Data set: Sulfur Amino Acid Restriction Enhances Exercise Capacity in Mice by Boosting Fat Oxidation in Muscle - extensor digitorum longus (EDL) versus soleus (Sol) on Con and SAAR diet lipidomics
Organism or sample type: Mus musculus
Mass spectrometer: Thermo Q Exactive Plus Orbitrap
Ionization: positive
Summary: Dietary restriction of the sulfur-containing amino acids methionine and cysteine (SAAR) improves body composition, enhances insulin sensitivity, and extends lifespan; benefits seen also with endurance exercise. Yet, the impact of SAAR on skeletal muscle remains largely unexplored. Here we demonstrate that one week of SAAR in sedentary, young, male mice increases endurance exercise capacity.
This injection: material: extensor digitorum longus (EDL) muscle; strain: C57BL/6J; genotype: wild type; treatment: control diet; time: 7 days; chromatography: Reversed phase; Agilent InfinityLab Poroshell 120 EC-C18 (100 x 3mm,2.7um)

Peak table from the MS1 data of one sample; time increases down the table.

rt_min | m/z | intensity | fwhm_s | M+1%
7.82 | 369.227 | 2.3e5 | 20 | -
7.82 | 356.316 | 2.1e5 | 7 | -
7.84 | 678.479 | 2.0e6 | 11 | 38
7.84 | 556.442 | 1.6e6 | 11 | 34
7.84 | 372.347 | 3.4e5 | 20 | -
7.84 | 352.306 | 3.1e5 | 7 | -
7.84 | 360.362 | 2.9e5 | 10 | -
7.84 | 528.426 | 2.9e5 | 96 | -
7.84 | 251.154 | 2.7e5 | 6 | -
7.84 | 354.336 | 2.7e5 | 14 | -
7.84 | 554.442 | 2.2e5 | 87 | -
7.84 | 496.421 | 2.1e5 | 11 | -
7.87 | 486.356 | 1.2e6 | 8 | 19
7.87 | 374.290 | 7.9e5 | 15 | -
7.87 | 542.427 | 5.7e5 | 11 | -
7.87 | 251.179 | 5.2e5 | 8 | -
7.87 | 498.356 | 4.6e5 | 8 | -
7.87 | 334.191 | 4.4e5 | 8 | -
7.87 | 359.212 | 4.4e5 | 8 | -
7.87 | 500.371 | 3.5e5 | 8 | -
7.87 | 516.366 | 3.0e5 | 7 | -
7.87 | 776.573 | 2.9e5 | 8 | -
7.87 | 351.193 | 2.7e5 | 7 | -
7.87 | 421.232 | 2.6e5 | 7 | -
7.89 | 348.238 | 5.5e5 | 10 | -
7.89 | 335.279 | 5.4e5 | 10 | -
7.89 | 335.294 | 2.4e5 | 31 | -
7.89 | 462.343 | 2.2e5 | 7 | -
7.89 | 738.442 | 2.1e5 | 14 | -
7.91 | 259.154 | 2.0e6 | 10 | 14
7.91 | 406.280 | 1.8e6 | 10 | 19
7.91 | 569.343 | 1.2e6 | 14 | -
7.91 | 448.327 | 1.1e6 | 8 | 23
7.91 | 743.419 | 7.2e5 | 7 | -
7.91 | 468.405 | 4.5e5 | 56 | 42
7.91 | 732.547 | 4.2e5 | 14 | -
7.91 | 378.248 | 4.1e5 | 10 | -
7.91 | 420.295 | 3.8e5 | 10 | -
7.91 | 590.322 | 2.4e5 | 14 | -
7.94 | 512.301 | 1.6e6 | 14 | 34
7.94 | 316.284 | 1.1e6 | 11 | 19
7.94 | 313.274 | 1.0e6 | 31 | 19
7.94 | 409.331 | 7.2e5 | 14 | 22
7.94 | 647.262 | 7.1e5 | 7 | -
7.94 | 695.340 | 6.5e5 | 6 | -
7.94 | 273.185 | 6.0e5 | 17 | -
7.94 | 380.258 | 4.5e5 | 10 | 31
7.94 | 399.178 | 4.0e5 | 11 | -
7.94 | 517.256 | 3.6e5 | 14 | -
7.94 | 386.232 | 3.2e5 | 7 | -
7.94 | 327.159 | 2.3e5 | 6 | -
7.96 | 474.358 | 1.5e6 | 14 | 31
7.96 | 357.347 | 1.0e6 | 14 | -
7.96 | 496.436 | 9.6e5 | 17 | 30
7.96 | 687.444 | 9.4e5 | 7 | -
7.96 | 423.347 | 5.4e5 | 14 | -
7.96 | 351.099 | 5.1e5 | 7 | -
7.96 | 395.316 | 4.2e5 | 41 | -
7.96 | 411.346 | 3.9e5 | 10 | -
7.96 | 400.307 | 3.7e5 | 8 | -
7.96 | 967.523 | 2.8e5 | 25 | -
7.96 | 950.525 | 2.8e5 | 24 | -
7.96 | 421.331 | 2.4e5 | 52 | -
7.98 | 485.339 | 2.0e6 | 17 | 37
7.98 | 639.366 | 1.5e6 | 8 | 45
7.98 | 296.295 | 5.0e5 | 18 | -
7.98 | 482.420 | 4.7e5 | 67 | -
7.98 | 542.322 | 4.3e5 | 17 | -
7.98 | 313.235 | 2.5e5 | 8 | -
7.98 | 678.255 | 2.0e5 | 7 | -
8.01 | 631.470 | 1.7e6 | 8 | 42
8.01 | 450.358 | 1.1e6 | 17 | 28
8.01 | 688.521 | 5.9e5 | 13 | 50
8.01 | 642.343 | 5.1e5 | 10 | 41
8.01 | 343.203 | 4.6e5 | 8 | -
8.01 | 354.264 | 4.4e5 | 13 | -
8.01 | 470.420 | 4.3e5 | 22 | -
8.01 | 605.382 | 3.8e5 | 6 | 47
8.01 | 570.347 | 2.7e5 | 10 | -
8.01 | 277.253 | 2.3e5 | 32 | -
8.03 | 544.340 | 1.7e6 | 17 | 28
8.03 | 301.141 | 1.6e6 | 11 | 16
8.03 | 454.374 | 8.7e5 | 10 | 20
8.03 | 966.519 | 5.8e5 | 25 | -
8.03 | 318.206 | 4.5e5 | 11 | -
8.03 | 419.313 | 4.1e5 | 13 | -
8.03 | 514.411 | 3.4e5 | 90 | -
8.03 | 502.293 | 2.5e5 | 14 | -
8.03 | 378.264 | 2.4e5 | 8 | -
8.03 | 258.243 | 2.3e5 | 11 | -
8.03 | 384.274 | 2.2e5 | 15 | -
8.05 | 934.530 | 1.0e6 | 34 | 53
8.05 | 644.494 | 9.7e5 | 13 | 35
8.05 | 351.326 | 6.6e5 | 10 | -
8.05 | 444.368 | 6.2e5 | 18 | 32
8.05 | 356.279 | 6.0e5 | 10 | -
8.05 | 353.305 | 5.8e5 | 22 | -
8.05 | 574.317 | 5.3e5 | 10 | 44
8.05 | 333.315 | 4.8e5 | 10 | -
8.05 | 636.387 | 4.6e5 | 18 | 35
8.05 | 391.320 | 2.9e5 | 17 | -
8.05 | 343.224 | 2.8e5 | 90 | -
8.05 | 556.457 | 2.4e5 | 114 | -
8.05 | 345.242 | 2.3e5 | 18 | -
8.05 | 538.447 | 2.3e5 | 50 | -
8.05 | 415.361 | 2.0e5 | 28 | -
8.05 | 331.263 | 2.0e5 | 31 | -
8.08 | 293.208 | 8.1e5 | 46 | 23
8.08 | 652.382 | 2.7e5 | 17 | -
8.08 | 363.220 | 2.1e5 | 7 | -
8.10 | 255.211 | 1.4e6 | 11 | 23
8.10 | 253.216 | 7.0e5 | 42 | -
8.10 | 361.191 | 3.9e5 | 11 | -
8.10 | 512.431 | 3.7e5 | 113 | -
8.10 | 316.227 | 2.9e5 | 8 | -
8.10 | 467.373 | 2.8e5 | 14 | -
8.10 | 329.175 | 2.6e5 | 8 | -
8.10 | 790.589 | 2.5e5 | 25 | -
8.10 | 405.336 | 2.2e5 | 21 | -
8.10 | 438.227 | 2.1e5 | 8 | -
8.12 | 600.468 | 1.4e6 | 11 | 33
8.12 | 349.310 | 6.4e5 | 15 | 23
8.12 | 410.347 | 6.3e5 | 10 | -
8.12 | 390.336 | 6.1e5 | 10 | 28
8.12 | 365.305 | 5.1e5 | 46 | 24
8.12 | 311.201 | 4.9e5 | 10 | -
8.12 | 376.321 | 3.7e5 | 21 | -
8.12 | 676.418 | 3.1e5 | 15 | -
8.12 | 402.336 | 2.9e5 | 21 | -
8.12 | 416.280 | 2.9e5 | 7 | -
8.12 | 568.458 | 2.4e5 | 94 | -
8.12 | 331.227 | 2.0e5 | 20 | -
8.15 | 502.374 | 1.9e6 | 13 | 30
8.15 | 297.279 | 1.7e6 | 11 | 20
8.15 | 367.320 | 9.4e5 | 24 | 26
8.15 | 265.195 | 3.9e5 | 10 | -
8.15 | 398.305 | 2.9e5 | 10 | -
8.15 | 279.174 | 2.9e5 | 8 | -
8.15 | 566.478 | 2.8e5 | 14 | -
8.15 | 372.290 | 2.7e5 | 11 | -
8.15 | 321.182 | 2.3e5 | 13 | -
8.17 | 253.195 | 1.2e6 | 15 | 19
8.17 | 330.214 | 6.6e5 | 17 | -
8.17 | 702.400 | 4.7e5 | 11 | 38
8.17 | 722.447 | 4.0e5 | 11 | 49
8.17 | 746.562 | 3.3e5 | 15 | 50
8.17 | 540.463 | 3.2e5 | 126 | -
8.17 | 430.259 | 3.0e5 | 13 | -
8.17 | 916.519 | 2.7e5 | 31 | 53
8.17 | 570.356 | 2.6e5 | 15 | -
8.17 | 286.310 | 2.3e5 | 18 | -
8.17 | 507.329 | 2.1e5 | 11 | -
8.19 | 556.442 | 1.9e6 | 13 | 37
8.19 | 554.288 | 2.8e5 | 13 | -
8.19 | 323.258 | 2.4e5 | 21 | -
8.19 | 421.368 | 2.3e5 | 10 | -
8.22 | 583.364 | 1.3e6 | 10 | 40
8.22 | 580.361 | 1.2e6 | 18 | 30
8.22 | 597.380 | 9.7e5 | 10 | 37
8.22 | 627.391 | 9.7e5 | 10 | 37
8.22 | 631.470 | 9.6e5 | 13 | -
8.22 | 609.380 | 7.4e5 | 8 | 44
8.22 | 364.321 | 5.5e5 | 25 | -
8.22 | 399.358 | 5.3e5 | 18 | -
8.22 | 255.174 | 4.5e5 | 21 | -
8.22 | 611.396 | 4.1e5 | 8 | -
8.22 | 413.232 | 2.4e5 | 14 | -
8.24 | 414.358 | 8.1e5 | 31 | -
8.24 | 704.437 | 7.5e5 | 8 | 44
8.24 | 283.263 | 6.4e5 | 67 | 21
8.24 | 702.536 | 5.9e5 | 13 | 36
8.24 | 349.295 | 4.2e5 | 10 | -
8.24 | 526.447 | 3.1e5 | 100 | -
8.24 | 424.379 | 2.6e5 | 24 | -
8.24 | 366.321 | 2.5e5 | 8 | -
8.26 | 458.348 | 1.2e6 | 11 | 25
8.26 | 312.362 | 1.0e6 | 15 | 21
8.26 | 297.185 | 8.5e5 | 10 | -
8.26 | 291.268 | 6.6e5 | 13 | -
8.26 | 370.214 | 5.7e5 | 11 | -
8.26 | 351.289 | 5.1e5 | 45 | -
8.26 | 466.426 | 4.9e5 | 25 | 29
8.26 | 322.274 | 3.8e5 | 15 | -
8.26 | 324.289 | 3.7e5 | 14 | -
8.26 | 918.535 | 3.0e5 | 41 | 58
8.26 | 430.295 | 2.8e5 | 10 | -
8.26 | 542.442 | 2.4e5 | 100 | -
8.26 | 463.303 | 2.4e5 | 7 | -
8.26 | 900.524 | 2.2e5 | 44 | -
8.29 | 730.568 | 1.7e6 | 10 | 35
8.29 | 379.320 | 1.7e6 | 18 | 22
8.29 | 269.190 | 1.2e6 | 14 | 25
8.29 | 380.258 | 8.6e5 | 10 | 37
8.29 | 470.384 | 6.3e5 | 24 | 32
8.29 | 265.253 | 6.2e5 | 38 | 27
8.29 | 546.356 | 4.7e5 | 18 | -
8.29 | 355.188 | 3.9e5 | 8 | -
8.29 | 594.377 | 3.3e5 | 18 | 43
8.29 | 334.295 | 3.2e5 | 47 | -
8.29 | 532.259 | 2.4e5 | 11 | -
8.29 | 500.373 | 2.3e5 | 11 | -
8.29 | 552.463 | 2.3e5 | 75 | -
8.31 | 273.097 | 1.9e6 | 10 | 13
8.31 | 259.154 | 1.5e6 | 10 | 12
8.31 | 729.455 | 1.4e6 | 8 | 40
8.31 | 827.440 | 1.3e6 | 7 | 42
8.31 | 504.353 | 8.8e5 | 8 | 24
8.31 | 462.306 | 8.5e5 | 10 | 20
8.31 | 658.510 | 7.5e5 | 13 | 38
8.31 | 441.188 | 5.5e5 | 10 | -
8.31 | 269.138 | 5.5e5 | 10 | -
8.31 | 420.259 | 2.6e5 | 7 | -
8.31 | 319.141 | 2.1e5 | 6 | -
8.33 | 297.160 | 1.6e6 | 8 | 15
8.33 | 267.174 | 1.2e6 | 10 | 20
8.33 | 333.242 | 3.6e5 | 80 | -
8.33 | 492.317 | 3.4e5 | 7 | -
8.33 | 430.389 | 2.4e5 | 17 | -
8.33 | 843.584 | 2.3e5 | 8 | 93
8.36 | 454.293 | 1.4e6 | 15 | 20
8.36 | 297.242 | 1.1e6 | 11 | 19
8.36 | 414.321 | 6.4e5 | 13 | -
8.36 | 452.410 | 4.2e5 | 21 | -
8.36 | 314.269 | 3.8e5 | 11 | -
8.36 | 606.376 | 3.1e5 | 14 | -
8.36 | 571.238 | 2.8e5 | 8 | -
8.36 | 622.371 | 2.7e5 | 14 | -
8.36 | 397.295 | 2.4e5 | 13 | -
8.36 | 538.314 | 2.4e5 | 18 | -
8.36 | 400.378 | 2.2e5 | 14 | -
8.38 | 475.297 | 6.8e5 | 13 | -
8.38 | 419.277 | 2.4e5 | 13 | -
8.38 | 821.571 | 2.2e5 | 10 | 92
8.38 | 632.392 | 2.1e5 | 11 | -
8.40 | 267.211 | 1.6e6 | 18 | 19
8.40 | 333.276 | 1.2e6 | 10 | 22
8.40 | 285.185 | 9.5e5 | 10 | 22
8.40 | 369.384 | 7.3e5 | 14 | 24
8.40 | 544.338 | 4.6e5 | 15 | 29
8.40 | 293.284 | 3.6e5 | 10 | -
8.40 | 275.273 | 3.5e5 | 10 | -
8.40 | 624.387 | 3.0e5 | 14 | -
8.40 | 799.558 | 2.3e5 | 11 | 124
8.40 | 478.426 | 2.2e5 | 20 | -
8.40 | 622.408 | 2.1e5 | 13 | -
8.40 | 402.321 | 2.0e5 | 23 | -
8.43 | 410.399 | 6.0e5 | 10 | 26
8.43 | 386.305 | 5.8e5 | 13 | 23
8.43 | 490.317 | 4.9e5 | 11 | -
8.43 | 788.610 | 3.3e5 | 11 | 42
8.43 | 356.352 | 3.1e5 | 8 | -
8.45 | 426.394 | 6.1e5 | 17 | 29
8.45 | 777.545 | 3.0e5 | 10 | 89
8.47 | 537.879 | 6.8e5 | 18 | -
8.47 | 646.408 | 4.6e5 | 14 | 40
8.50 | 336.326 | 1.8e6 | 10 | 24
8.50 | 570.458 | 1.6e6 | 11 | 29
8.50 | 363.287 | 1.2e6 | 10 | 15
8.50 | 392.314 | 5.3e5 | 10 | -
8.50 | 383.352 | 4.2e5 | 11 | -
8.50 | 755.531 | 4.0e5 | 10 | 64
8.50 | 469.437 | 3.8e5 | 10 | -
8.50 | 407.337 | 3.3e5 | 10 | -
8.50 | 370.295 | 3.0e5 | 13 | -
8.50 | 429.319 | 2.8e5 | 11 | -
8.50 | 341.248 | 2.7e5 | 45 | -
8.50 | 319.299 | 2.6e5 | 13 | -
8.52 | 323.198 | 1.8e6 | 14 | 25
8.52 | 706.453 | 5.8e5 | 11 | 40
8.52 | 440.410 | 4.4e5 | 34 | 33
8.52 | 305.283 | 4.3e5 | 10 | -
8.52 | 733.519 | 4.2e5 | 8 | 66
8.52 | 717.615 | 2.7e5 | 11 | 43
8.52 | 478.353 | 2.2e5 | 11 | -
8.54 | 313.216 | 1.2e6 | 18 | 23
8.54 | 480.441 | 9.8e5 | 11 | 31
8.54 | 363.326 | 7.0e5 | 11 | 24
8.54 | 398.363 | 6.6e5 | 14 | 23
8.54 | 480.345 | 4.4e5 | 17 | -
8.54 | 403.318 | 3.9e5 | 11 | -
8.57 | 372.230 | 1.4e6 | 11 | 19
8.57 | 468.441 | 1.3e6 | 11 | 30
8.57 | 269.190 | 1.2e6 | 11 | 21
8.57 | 482.457 | 6.1e5 | 13 | 33
8.57 | 480.309 | 4.8e5 | 14 | -
8.57 | 482.361 | 2.7e5 | 18 | -
8.57 | 330.243 | 2.4e5 | 10 | -
8.59 | 271.242 | 1.4e6 | 17 | 21
8.59 | 400.321 | 8.3e5 | 20 | 25
8.59 | 346.274 | 3.5e5 | 14 | -
8.59 | 711.505 | 3.2e5 | 11 | 90
8.59 | 345.240 | 2.4e5 | 13 | -
8.59 | 433.329 | 2.2e5 | 16 | -
8.59 | 472.400 | 2.1e5 | 111 | -
8.62 | 526.432 | 1.7e6 | 13 | 31
8.62 | 283.206 | 1.7e6 | 16 | 22
8.62 | 406.368 | 1.5e6 | 23 | 28
8.62 | 363.310 | 1.2e6 | 10 | 19
8.62 | 380.337 | 1.0e6 | 10 | -
8.62 | 510.356 | 5.2e5 | 16 | 31
8.62 | 310.237 | 4.8e5 | 10 | -
8.62 | 385.292 | 4.1e5 | 10 | -
8.62 | 265.195 | 4.1e5 | 13 | -
8.62 | 689.492 | 3.2e5 | 11 | 77
8.62 | 395.352 | 2.8e5 | 24 | -
8.62 | 490.249 | 2.5e5 | 9 | -
8.62 | 453.394 | 2.5e5 | 11 | -
8.62 | 437.363 | 2.2e5 | 65 | -
8.64 | 253.253 | 8.2e5 | 33 | -
8.64 | 325.310 | 4.8e5 | 14 | 21
8.64 | 253.195 | 4.5e5 | 21 | 25
8.64 | 510.452 | 4.4e5 | 26 | 36
8.64 | 300.204 | 3.8e5 | 20 | -
8.64 | 884.529 | 3.0e5 | 40 | -
8.64 | 465.394 | 2.2e5 | 16 | -
8.66 | 329.245 | 1.3e6 | 21 | 20
8.66 | 667.479 | 3.4e5 | 11 | 81
8.66 | 451.378 | 3.2e5 | 17 | -
8.66 | 650.439 | 2.5e5 | 16 | 43
8.66 | 500.431 | 2.3e5 | 58 | -
8.69 | 293.247 | 1.7e6 | 26 | 18
8.69 | 380.352 | 1.3e6 | 17 | 24
8.69 | 902.540 | 1.3e6 | 42 | 54
8.69 | 416.337 | 8.7e5 | 17 | 17
8.69 | 394.368 | 7.4e5 | 17 | 26
8.69 | 267.268 | 5.7e5 | 64 | 20
8.69 | 690.458 | 4.5e5 | 10 | 40
8.69 | 484.436 | 4.4e5 | 23 | 36
8.69 | 716.552 | 2.3e5 | 14 | -
8.69 | 411.347 | 2.2e5 | 23 | -
8.71 | 299.258 | 1.3e6 | 31 | 21
8.71 | 344.316 | 7.0e5 | 11 | 20
8.71 | 377.303 | 2.8e5 | 10 | -
8.73 | 482.406 | 1.9e6 | 14 | 27
8.73 | 438.298 | 6.7e5 | 17 | 20
8.73 | 538.484 | 6.5e5 | 18 | 36
8.73 | 645.466 | 3.4e5 | 10 | 60
8.73 | 486.416 | 2.1e5 | 87 | -
8.73 | 327.289 | 2.0e5 | 13 | -
8.76 | 319.284 | 1.1e6 | 10 | 24
8.76 | 439.378 | 9.4e5 | 11 | 29
8.76 | 456.405 | 7.6e5 | 17 | 28
8.76 | 341.266 | 5.9e5 | 10 | -
8.76 | 512.468 | 3.8e5 | 17 | 40
8.76 | 461.360 | 3.1e5 | 14 | -
8.76 | 538.317 | 2.7e5 | 11 | 35
8.76 | 336.311 | 2.4e5 | 10 | -
8.76 | 568.494 | 2.4e5 | 96 | -
8.76 | 860.493 | 2.1e5 | 47 | 47
8.76 | 570.473 | 2.0e5 | 113 | -
8.78 | 293.208 | 4.9e5 | 11 | -
8.78 | 672.526 | 3.8e5 | 17 | 42
8.78 | 623.453 | 3.2e5 | 10 | 59
8.78 | 418.389 | 2.8e5 | 10 | -
8.78 | 285.243 | 2.2e5 | 28 | -
8.78 | 285.162 | 2.2e5 | 9 | -
8.80 | 334.238 | 8.5e5 | 11 | 18
8.80 | 393.373 | 4.7e5 | 10 | -
8.80 | 425.410 | 2.4e5 | 10 | -
8.80 | 375.362 | 2.0e5 | 10 | -
8.83 | 352.321 | 1.9e6 | 13 | 20
8.83 | 323.175 | 1.2e6 | 7 | -
8.83 | 628.500 | 4.8e5 | 16 | 40
8.83 | 333.300 | 4.0e5 | 24 | -
8.83 | 388.106 | 3.9e5 | 10 | -
8.83 | 350.199 | 3.5e5 | 10 | -
8.83 | 451.426 | 3.3e5 | 11 | -
8.83 | 374.305 | 2.8e5 | 28 | -
8.83 | 886.545 | 2.7e5 | 64 | -
8.83 | 601.440 | 2.5e5 | 10 | 91
8.83 | 686.439 | 2.1e5 | 17 | -
8.85 | 438.379 | 1.9e6 | 11 | -
8.85 | 351.207 | 1.9e6 | 10 | 21
8.85 | 293.175 | 3.8e5 | 13 | -
8.85 | 631.471 | 3.2e5 | 9 | 53
8.85 | 443.335 | 2.9e5 | 13 | -
8.85 | 407.352 | 2.8e5 | 64 | -
8.88 | 322.168 | 4.2e5 | 10 | -
8.88 | 377.232 | 2.4e5 | 10 | -
8.90 | 506.281 | 1.8e6 | 9 | 32
8.90 | 281.248 | 1.7e6 | 27 | 21
8.90 | 409.368 | 5.9e5 | 27 | 26
8.90 | 324.179 | 5.1e5 | 10 | -
8.90 | 337.253 | 4.7e5 | 13 | -
8.90 | 355.263 | 3.9e5 | 67 | 26
8.90 | 315.232 | 3.0e5 | 23 | -
8.90 | 579.427 | 2.9e5 | 9 | 52
8.90 | 579.370 | 2.6e5 | 10 | -
8.90 | 391.357 | 2.4e5 | 14 | -
8.90 | 593.386 | 2.1e5 | 7 | -
8.90 | 868.534 | 2.0e5 | 74 | 54
8.92 | 337.191 | 3.6e5 | 10 | -
8.92 | 333.279 | 3.1e5 | 24 | -
8.95 | 464.314 | 7.6e5 | 16 | 26
8.95 | 584.474 | 6.7e5 | 16 | 30
8.95 | 557.414 | 2.6e5 | 10 | 56
8.97 | 339.326 | 1.6e6 | 13 | 21
8.97 | 265.195 | 2.7e5 | 10 | -
8.97 | 311.201 | 2.6e5 | 10 | -
8.97 | 251.179 | 2.3e5 | 16 | -
